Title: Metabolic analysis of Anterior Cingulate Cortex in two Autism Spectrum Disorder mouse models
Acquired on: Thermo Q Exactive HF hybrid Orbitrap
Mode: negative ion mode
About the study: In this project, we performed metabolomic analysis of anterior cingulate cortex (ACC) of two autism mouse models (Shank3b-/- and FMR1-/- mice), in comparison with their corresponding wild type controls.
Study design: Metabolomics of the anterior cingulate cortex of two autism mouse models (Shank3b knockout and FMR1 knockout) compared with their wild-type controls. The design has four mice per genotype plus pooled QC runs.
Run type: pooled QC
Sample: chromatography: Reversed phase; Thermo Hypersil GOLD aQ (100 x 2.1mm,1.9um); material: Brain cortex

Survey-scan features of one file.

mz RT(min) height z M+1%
146.1021 1.52 1.1e5 - -
467.8959 1.52 8.9e4 - -
141.0465 1.53 2.2e5 - -
131.9448 1.53 1.4e5 - -
157.0255 1.53 1.3e5 - -
125.0248 1.53 9.3e4 - -
208.1194 1.53 9.0e4 - -
100.9339 1.53 5.5e5 - -
113.9266 1.53 2.6e5 - -
193.0234 1.53 1.9e5 - -
365.9962 1.53 1.5e5 - -
302.9640 1.54 1.9e5 - -
451.0912 1.54 1.7e5 - -
346.0717 1.54 1.1e5 - -
483.1175 1.54 9.0e4 - -
419.0648 1.55 2.2e5 1 17
223.0340 1.55 1.3e5 - -
261.0039 1.56 1.1e5 - -
179.0079 1.56 1.1e5 - -
245.0299 1.56 1.0e5 - -
174.1081 1.56 9.6e4 - -
123.0092 1.56 9.5e4 - -
236.0371 1.57 1.8e5 - -
235.0388 1.57 1.3e5 - -
235.9075 1.58 2.2e5 - -
234.9098 1.58 1.6e5 - -
235.9629 1.58 1.0e5 - -
236.0433 1.59 1.6e5 - -
235.0451 1.59 1.0e5 - -
111.0431 1.59 8.7e4 - -
237.9779 1.60 1.4e5 - -
212.9110 1.60 1.3e5 - -
210.9456 1.61 1.3e5 - -
322.0585 1.61 9.9e4 - -
236.0396 1.62 2.3e5 - -
235.0416 1.62 1.6e5 - -
235.9126 1.63 1.4e5 - -
234.9151 1.63 1.0e5 - -
171.9475 1.63 9.4e4 - -
112.9860 1.65 1.9e5 - -
